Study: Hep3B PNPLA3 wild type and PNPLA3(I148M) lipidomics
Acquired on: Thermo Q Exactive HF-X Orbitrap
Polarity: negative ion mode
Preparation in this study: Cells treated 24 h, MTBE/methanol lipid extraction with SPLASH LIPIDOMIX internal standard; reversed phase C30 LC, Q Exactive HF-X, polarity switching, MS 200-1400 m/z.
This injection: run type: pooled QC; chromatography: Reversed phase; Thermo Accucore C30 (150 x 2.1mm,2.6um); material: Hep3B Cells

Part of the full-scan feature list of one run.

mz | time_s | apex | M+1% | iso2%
772.578 | 762 | 4.4e5 | - | -
830.592 | 763 | 1.7e8 | 50 | 14
838.560 | 763 | 1.6e6 | 56 | 18
831.034 | 763 | 5.9e5 | 48 | -
898.579 | 764 | 3.1e6 | 53 | 19
889.581 | 764 | 1.3e6 | 48 | -
837.610 | 764 | 5.9e5 | - | -
823.661 | 764 | 5.6e5 | - | -
1616.183 | 765 | 2.9e6 | 94 | -
818.571 | 765 | 2.1e6 | 60 | 24
771.574 | 765 | 1.7e6 | - | -
830.685 | 765 | 1.1e6 | - | -
813.546 | 765 | 4.5e5 | - | -
960.550 | 765 | 4.3e5 | 63 | -
801.613 | 766 | 1.2e6 | 53 | -
1619.193 | 766 | 6.8e5 | - | -
584.526 | 766 | 5.9e5 | 45 | -
863.565 | 766 | 4.8e6 | 50 | 15
1476.098 | 766 | 1.1e6 | 98 | 41
748.528 | 766 | 5.4e5 | - | -
716.524 | 767 | 7.0e7 | 43 | 11
1502.116 | 768 | 2.3e6 | 101 | 50
784.512 | 768 | 1.3e6 | 45 | 17
754.540 | 768 | 7.4e5 | 34 | -
1434.053 | 768 | 3.6e5 | 81 | -
792.579 | 769 | 6.0e5 | 43 | -
880.607 | 770 | 1.9e6 | 59 | 20
1460.069 | 771 | 9.6e5 | 87 | 53
1528.131 | 772 | 3.0e6 | 84 | 47
901.581 | 772 | 7.4e5 | 55 | -
748.467 | 772 | 5.2e5 | - | -
736.682 | 772 | 5.0e5 | - | -
872.498 | 773 | 6.2e5 | 48 | -
742.540 | 774 | 2.1e8 | 46 | 12
810.527 | 774 | 4.3e6 | 52 | -
1486.084 | 774 | 3.2e6 | 97 | 46
856.528 | 774 | 4.4e5 | - | -
762.529 | 775 | 6.9e5 | 55 | -
854.592 | 776 | 1.1e7 | 55 | -
792.554 | 777 | 1.6e7 | 50 | 15
581.526 | 777 | 6.7e5 | 42 | -
860.542 | 777 | 3.8e5 | 61 | -
1510.084 | 778 | 1.9e6 | 95 | 50
1027.865 | 779 | 4.3e6 | 73 | 26
814.560 | 779 | 1.6e6 | 47 | 16
1552.132 | 779 | 1.4e6 | 115 | 51
1095.852 | 779 | 8.6e5 | 48 | 23
1560.100 | 779 | 5.8e5 | 93 | 43
726.645 | 779 | 4.6e5 | - | -
1576.132 | 779 | 4.4e5 | 80 | 97
1526.116 | 780 | 1.1e6 | 90 | -
772.759 | 780 | 8.3e5 | - | -
760.395 | 780 | 8.1e5 | - | -
766.433 | 780 | 6.0e5 | 51 | -
773.776 | 780 | 3.8e5 | - | -
880.525 | 780 | 3.8e5 | 76 | -
1534.084 | 780 | 6.5e6 | 111 | 57
834.527 | 780 | 5.4e6 | 53 | 16
766.929 | 780 | 9.8e5 | - | -
889.582 | 780 | 9.4e5 | 61 | -
896.497 | 780 | 9.2e5 | 59 | -
1556.077 | 780 | 8.7e5 | 121 | 59
214.404 | 780 | 4.4e5 | - | -
766.539 | 781 | 2.9e8 | 49 | 13
788.545 | 781 | 1.7e7 | 46 | -
1007.898 | 781 | 1.5e6 | 56 | 24
749.534 | 781 | 1.1e6 | 57 | 19
730.619 | 781 | 6.7e5 | 24 | -
850.501 | 781 | 4.2e5 | 63 | -
766.172 | 783 | 4.7e5 | - | -
790.551 | 784 | 2.4e6 | - | -
596.526 | 784 | 6.9e5 | 40 | -
818.565 | 784 | 6.3e5 | 74 | -
915.594 | 784 | 4.5e5 | 51 | -
913.581 | 784 | 4.2e5 | 48 | -
584.526 | 785 | 5.7e5 | 51 | -
902.515 | 785 | 4.1e5 | 58 | -
775.550 | 786 | 3.8e6 | 49 | 14
860.542 | 786 | 4.9e5 | 66 | -
856.605 | 789 | 3.2e6 | - | -
742.540 | 795 | 3.1e7 | 45 | 13
810.527 | 795 | 1.6e6 | 45 | -
730.540 | 795 | 1.2e6 | 42 | -
889.581 | 802 | 4.6e6 | 54 | 16
793.629 | 802 | 5.8e5 | 51 | -
813.597 | 803 | 1.4e6 | 48 | 12
797.603 | 803 | 8.2e5 | 58 | 17
1277.809 | 803 | 5.7e5 | 70 | 27
754.539 | 804 | 1.3e6 | 48 | -
774.545 | 804 | 2.4e6 | - | -
1150.747 | 806 | 3.9e5 | 60 | 23
780.556 | 809 | 8.6e5 | 48 | 14
789.613 | 809 | 4.1e5 | 53 | -
792.578 | 813 | 1.5e6 | 47 | -
1124.731 | 813 | 5.8e5 | 65 | 25
915.598 | 816 | 3.6e5 | 45 | 16
756.555 | 817 | 2.6e6 | 48 | 13
794.570 | 817 | 1.7e6 | 46 | 14
792.557 | 818 | 3.0e6 | 52 | -
844.608 | 819 | 2.0e6 | 55 | 17
762.566 | 819 | 3.8e5 | 47 | -
768.555 | 820 | 2.0e7 | 49 | 14
818.593 | 820 | 6.2e6 | 47 | -
730.540 | 820 | 5.9e6 | 47 | 11
836.542 | 820 | 1.2e6 | 47 | -
882.623 | 820 | 8.9e5 | 52 | -
700.529 | 820 | 8.2e5 | 48 | 13
1176.762 | 820 | 6.1e5 | 63 | 26
798.527 | 820 | 3.6e5 | 41 | 10
857.611 | 822 | 1.6e6 | 31 | -
726.545 | 823 | 5.3e5 | 47 | 13
788.582 | 823 | 4.2e5 | 42 | -
792.577 | 826 | 5.4e5 | - | -
820.597 | 827 | 9.7e5 | 46 | 14
750.545 | 829 | 3.2e6 | 50 | 14
888.624 | 831 | 6.2e5 | 59 | 22
780.555 | 831 | 2.5e6 | 51 | 17
1150.747 | 833 | 6.2e5 | 62 | 26
610.542 | 834 | 4.2e6 | 41 | 9
678.529 | 834 | 3.1e6 | 44 | 9
1235.799 | 841 | 4.5e5 | 68 | 29
226.978 | 844 | 4.2e5 | 6 | -
790.597 | 844 | 9.9e5 | 48 | 10
794.571 | 846 | 7.3e6 | 49 | 14
248.960 | 846 | 4.7e6 | - | -
862.559 | 847 | 4.7e5 | 49 | 14
844.585 | 848 | 1.0e6 | 57 | -
768.555 | 850 | 1.3e7 | 48 | -
836.542 | 850 | 8.8e5 | 47 | -
891.597 | 850 | 4.1e5 | 61 | 19
1397.851 | 851 | 3.6e5 | 74 | 41
704.545 | 854 | 9.1e5 | 42 | 11
829.645 | 854 | 2.9e6 | 55 | 15
636.557 | 854 | 1.5e6 | 38 | 9
756.555 | 855 | 7.4e5 | 43 | -
803.629 | 858 | 3.8e6 | 49 | 13
820.586 | 859 | 3.8e6 | 53 | 15
818.572 | 859 | 4.8e5 | 53 | -
800.627 | 861 | 6.9e5 | 40 | 13
718.539 | 862 | 2.0e6 | 49 | 14
806.592 | 862 | 9.2e6 | 49 | 14
874.578 | 862 | 4.4e5 | 54 | 26
770.571 | 863 | 2.3e7 | 48 | 14
858.623 | 863 | 1.6e7 | 53 | 17
838.558 | 863 | 1.1e6 | 53 | 16
926.610 | 863 | 8.2e5 | 55 | 22
888.623 | 863 | 5.2e5 | 72 | 21
855.660 | 865 | 7.1e6 | 55 | 17
923.647 | 866 | 4.4e5 | - | -
816.576 | 867 | 6.5e5 | 56 | -
1558.177 | 867 | 4.0e5 | 94 | 55
852.657 | 868 | 5.2e5 | 51 | -
744.555 | 869 | 6.5e7 | 46 | 12
832.608 | 869 | 3.0e7 | 52 | 15
812.542 | 869 | 3.3e6 | 44 | 13
1490.115 | 869 | 6.5e5 | 81 | 38
1532.162 | 869 | 6.3e5 | 98 | 54
874.513 | 869 | 6.1e5 | 40 | -
609.558 | 869 | 1.1e6 | 38 | 10
842.592 | 869 | 1.1e6 | 47 | -
880.530 | 869 | 4.8e5 | 47 | -
820.586 | 871 | 4.4e6 | 51 | 16
1381.856 | 871 | 1.3e6 | 73 | 33
782.571 | 871 | 8.1e5 | 53 | 17
900.595 | 873 | 1.6e6 | 52 | 17
1194.773 | 874 | 1.2e6 | 62 | 25
846.601 | 876 | 4.0e5 | 55 | 21
677.545 | 879 | 7.4e5 | - | -
794.571 | 881 | 4.4e6 | 51 | -
826.641 | 881 | 5.4e5 | 64 | 16
829.645 | 884 | 3.8e6 | 52 | 16
796.584 | 884 | 1.1e6 | - | -
1355.841 | 884 | 8.0e5 | 84 | 36
793.629 | 884 | 6.1e5 | - | -
1178.778 | 895 | 4.3e6 | 73 | 28
1246.765 | 895 | 5.5e5 | 71 | 25
770.571 | 902 | 3.0e6 | 46 | 13
843.660 | 903 | 2.3e6 | 50 | 15
802.576 | 904 | 9.8e5 | 51 | -
1279.825 | 907 | 5.5e5 | 68 | 31
1152.762 | 909 | 2.9e6 | 71 | 25
1220.749 | 909 | 3.7e5 | 71 | 31
639.521 | 910 | 2.1e6 | 40 | 10
293.176 | 910 | 6.1e5 | - | -
481.462 | 910 | 5.5e5 | - | -
453.431 | 910 | 3.8e5 | 32 | -
745.610 | 911 | 2.5e6 | 51 | 15
467.447 | 911 | 5.5e5 | 36 | 8
1027.866 | 911 | 4.4e5 | 65 | 24
310.931 | 911 | 3.7e5 | - | -
248.960 | 912 | 1.6e7 | 5 | 1
665.536 | 912 | 4.6e6 | 43 | 12
316.948 | 912 | 5.1e5 | - | -
378.918 | 912 | 3.9e5 | - | -
729.616 | 913 | 1.3e6 | 50 | 14
384.935 | 913 | 6.9e5 | 9 | -
725.642 | 913 | 6.8e5 | 47 | 13
709.544 | 913 | 4.5e5 | 43 | 11
689.536 | 915 | 4.6e5 | 51 | -
796.587 | 916 | 7.4e5 | - | -
758.571 | 916 | 5.3e5 | 45 | 14
822.602 | 918 | 8.2e5 | 49 | 14
728.561 | 918 | 5.4e5 | 45 | 12
870.668 | 919 | 7.9e5 | 56 | 14
817.645 | 923 | 9.2e5 | - | -
818.648 | 926 | 4.8e5 | 28 | 5
846.624 | 926 | 3.8e5 | 47 | -
778.576 | 928 | 1.8e6 | 49 | 14
1178.778 | 928 | 7.9e5 | 67 | 40
732.576 | 929 | 2.4e6 | 48 | 11
664.589 | 929 | 1.8e6 | 46 | 11
1263.830 | 929 | 6.7e5 | 69 | 31
890.639 | 932 | 6.2e5 | 51 | -
638.573 | 934 | 1.7e6 | 46 | 11
706.561 | 934 | 1.7e6 | 46 | 10
226.978 | 935 | 6.2e5 | 6 | -
843.660 | 938 | 1.4e6 | 53 | 19
872.616 | 939 | 3.9e5 | 57 | 20
680.576 | 940 | 1.0e6 | 45 | 33
707.595 | 940 | 8.0e5 | 56 | 13
1016.725 | 940 | 3.8e5 | 65 | 23
690.604 | 940 | 1.5e7 | 49 | 12
758.592 | 940 | 1.3e7 | 47 | 12
644.598 | 940 | 7.7e5 | 41 | 13
854.673 | 942 | 5.3e6 | 52 | 16
713.620 | 942 | 9.6e5 | 61 | 16
922.660 | 942 | 9.2e5 | 57 | 17
638.573 | 943 | 2.2e6 | 43 | 10
706.560 | 943 | 1.9e6 | 41 | 11
781.608 | 943 | 7.7e5 | 56 | 14
793.629 | 944 | 9.3e5 | 48 | 13
857.676 | 946 | 3.2e7 | 54 | 16
925.663 | 946 | 2.8e6 | 57 | 16
797.603 | 946 | 1.1e6 | - | -
993.650 | 946 | 7.4e5 | 52 | -
725.641 | 946 | 6.4e5 | 49 | -
813.598 | 947 | 2.2e6 | 50 | 14
797.655 | 947 | 1.2e6 | 44 | 15
798.602 | 949 | 4.7e6 | 51 | 14
772.586 | 949 | 3.6e6 | 51 | 13
846.600 | 951 | 5.4e5 | 71 | -
664.589 | 952 | 6.8e6 | 43 | 10
732.576 | 952 | 4.7e6 | 47 | 12
1166.778 | 952 | 9.6e5 | 69 | 28
618.582 | 952 | 3.6e5 | 57 | -
828.657 | 954 | 3.6e6 | 50 | 16
896.644 | 955 | 7.6e5 | 45 | 21
848.617 | 958 | 1.8e6 | 53 | 16
860.638 | 959 | 1.2e6 | 53 | -
886.654 | 960 | 8.2e5 | 61 | 16
831.660 | 962 | 1.0e7 | 52 | 15
899.647 | 962 | 9.1e5 | 54 | 16
771.637 | 962 | 4.0e5 | 42 | 19
678.604 | 967 | 3.2e6 | 44 | 11
746.589 | 967 | 2.9e6 | 52 | 13
1383.872 | 967 | 1.6e6 | 76 | 39
705.576 | 967 | 5.8e5 | 42 | 10
844.607 | 967 | 5.6e5 | 51 | 16
637.589 | 968 | 5.1e5 | 45 | 13
834.622 | 968 | 3.9e5 | - | -
822.602 | 970 | 3.4e6 | 50 | 17
854.673 | 970 | 1.1e6 | 54 | 18
1196.788 | 971 | 7.9e5 | 75 | 31
1206.809 | 973 | 5.4e5 | 87 | 30
859.686 | 979 | 2.0e6 | 37 | 10
720.576 | 979 | 7.9e5 | 46 | 12
652.589 | 980 | 7.6e5 | 44 | 12
1180.794 | 987 | 4.4e6 | 70 | 27
1248.780 | 987 | 6.4e5 | 67 | 26
692.620 | 990 | 5.2e5 | 46 | 14
842.673 | 991 | 1.1e6 | 57 | 16
871.691 | 991 | 4.9e5 | - | -
678.604 | 992 | 2.0e6 | 47 | 13
746.591 | 992 | 7.0e5 | 58 | 23
756.591 | 998 | 4.1e5 | 45 | -
692.620 | 1002 | 3.2e7 | 47 | 12
760.607 | 1002 | 1.9e7 | 49 | 13
682.591 | 1002 | 2.3e6 | 47 | 34
709.610 | 1002 | 1.7e6 | 42 | 12
646.614 | 1002 | 1.7e6 | 50 | 12
676.625 | 1002 | 1.4e6 | 49 | 13
744.613 | 1002 | 7.5e5 | - | -
806.602 | 1003 | 8.5e5 | 51 | 17
1018.741 | 1003 | 6.4e5 | 56 | 20
1011.871 | 1005 | 6.0e5 | 67 | 27
1079.857 | 1005 | 4.8e5 | 73 | 25
846.679 | 1006 | 1.7e6 | 28 | 6
872.684 | 1006 | 8.1e5 | 47 | 15
882.704 | 1010 | 5.9e5 | 69 | 22
845.675 | 1011 | 3.3e6 | - | -
650.609 | 1011 | 9.6e5 | 46 | 9
718.597 | 1011 | 6.8e5 | 44 | -
666.604 | 1012 | 9.3e6 | 46 | 11
734.592 | 1012 | 6.8e6 | 47 | 13
656.575 | 1012 | 1.0e6 | 47 | 38
683.594 | 1012 | 7.8e5 | 44 | 9
620.598 | 1012 | 5.0e5 | 43 | 8
718.636 | 1013 | 4.5e5 | 47 | 11
826.633 | 1018 | 2.0e6 | 57 | 15
874.633 | 1022 | 7.2e5 | 52 | 28
856.688 | 1024 | 7.2e6 | 56 | 18
924.676 | 1024 | 1.7e6 | 54 | 18
746.613 | 1024 | 5.7e5 | 31 | -
810.682 | 1024 | 4.7e5 | 48 | 16
806.597 | 1026 | 4.8e5 | 64 | 23
692.620 | 1027 | 1.5e7 | 47 | 12
760.607 | 1027 | 1.1e7 | 48 | 14
682.591 | 1027 | 1.5e6 | 45 | 31
885.707 | 1027 | 1.4e6 | 51 | 18
709.610 | 1027 | 1.0e6 | 52 | 14
646.614 | 1027 | 7.4e5 | 45 | 12
800.617 | 1029 | 1.7e6 | 51 | 15
706.636 | 1033 | 6.3e5 | 50 | 14
774.623 | 1033 | 5.8e5 | 56 | 13
850.633 | 1037 | 2.1e6 | 54 | 16
914.686 | 1038 | 3.6e5 | 64 | 25
927.678 | 1040 | 1.4e6 | 57 | 17
1011.871 | 1040 | 1.2e6 | 75 | 25
859.691 | 1040 | 1.3e7 | 54 | 16
1079.858 | 1040 | 8.7e5 | 71 | 26
799.668 | 1040 | 4.6e5 | 52 | 13
1208.825 | 1043 | 4.9e5 | 70 | 27
995.666 | 1044 | 4.3e5 | 53 | -
680.620 | 1045 | 4.2e6 | 46 | 12
748.607 | 1045 | 3.0e6 | 49 | 14
1310.120 | 1048 | 4.2e5 | 89 | 37
678.640 | 1055 | 6.5e5 | 48 | 11
788.639 | 1060 | 1.3e6 | 58 | 13
720.651 | 1061 | 1.7e6 | 48 | 14
652.625 | 1063 | 4.2e5 | 44 | -
1037.779 | 1070 | 7.4e5 | 69 | 25
694.635 | 1073 | 2.5e7 | 48 | 13
762.623 | 1073 | 1.3e7 | 50 | 12
684.607 | 1073 | 2.1e6 | 48 | 40
678.641 | 1073 | 1.8e6 | 41 | 12
648.629 | 1073 | 1.3e6 | 50 | 13
711.626 | 1073 | 1.3e6 | 54 | 13
746.622 | 1073 | 6.2e5 | 64 | 17
808.613 | 1074 | 5.7e5 | 74 | 31
884.720 | 1075 | 6.1e5 | 59 | -
828.649 | 1084 | 1.7e6 | 55 | 17
1369.917 | 1092 | 4.7e5 | 82 | 39
1395.932 | 1099 | 9.7e5 | 81 | 42
708.652 | 1100 | 6.6e5 | 56 | 18
1421.948 | 1104 | 9.9e5 | 96 | 46
1447.964 | 1112 | 5.7e5 | 88 | -
680.656 | 1115 | 7.8e5 | 49 | 11
1371.932 | 1119 | 4.7e5 | 83 | 42
722.667 | 1120 | 1.1e6 | 50 | 13
790.655 | 1120 | 5.6e5 | 51 | 14
1397.948 | 1123 | 1.6e6 | 89 | 40
1423.964 | 1128 | 2.3e6 | 90 | 41
1445.946 | 1128 | 3.9e5 | 92 | -
1449.979 | 1134 | 1.5e6 | 85 | 42
228.905 | 1145 | 4.5e5 | - | -
1399.963 | 1146 | 9.3e5 | 85 | 43
848.771 | 1148 | 3.6e5 | 62 | 18
1425.979 | 1151 | 2.4e6 | 85 | 41
1447.961 | 1151 | 4.5e5 | 81 | -
527.467 | 1151 | 3.8e5 | - | -
1451.995 | 1155 | 2.0e6 | 86 | 40
746.613 | 1159 | 6.2e5 | - | -
1427.994 | 1174 | 1.1e6 | 87 | 40
1401.978 | 1175 | 4.4e5 | 81 | 40
248.972 | 1177 | 3.9e5 | - | -
1454.010 | 1178 | 1.1e6 | 87 | 42
310.931 | 1182 | 4.2e5 | - | -
378.918 | 1182 | 3.7e5 | - | -
248.960 | 1182 | 3.7e7 | 5 | 1
226.978 | 1182 | 1.7e6 | - | -
271.016 | 1183 | 9.0e5 | - | -
452.922 | 1187 | 4.1e5 | - | -
368.961 | 1188 | 5.3e5 | - | -
1430.010 | 1197 | 4.1e5 | 91 | 39
1456.025 | 1197 | 8.0e5 | 82 | 42
520.910 | 1206 | 2.1e6 | 10 | -
384.935 | 1207 | 3.1e6 | 8 | -
248.972 | 1208 | 5.2e5 | - | -
901.750 | 1215 | 1.7e6 | 64 | 19
875.735 | 1215 | 8.5e5 | 62 | 18
242.943 | 1217 | 6.3e5 | - | -
927.766 | 1217 | 5.8e5 | 65 | 22
264.934 | 1220 | 6.6e5 | 5 | -
248.960 | 1222 | 4.1e7 | 5 | 1
232.986 | 1222 | 5.2e5 | - | -
452.922 | 1223 | 4.2e5 | - | -
384.935 | 1232 | 3.7e6 | 7 | 2
520.910 | 1232 | 2.7e6 | 9 | 3
368.961 | 1232 | 5.9e5 | - | -
929.782 | 1241 | 5.5e6 | 63 | 23
903.766 | 1244 | 3.0e6 | 63 | 22
877.750 | 1246 | 9.2e5 | 57 | 21
264.934 | 1249 | 7.6e5 | - | -
248.960 | 1250 | 4.1e7 | 4 | 1
384.935 | 1251 | 3.7e6 | - | -
368.961 | 1251 | 6.3e5 | 8 | -
248.972 | 1256 | 4.9e5 | - | -
520.910 | 1258 | 2.7e6 | 9 | -
527.467 | 1258 | 3.9e5 | - | -
452.923 | 1259 | 4.6e5 | - | -
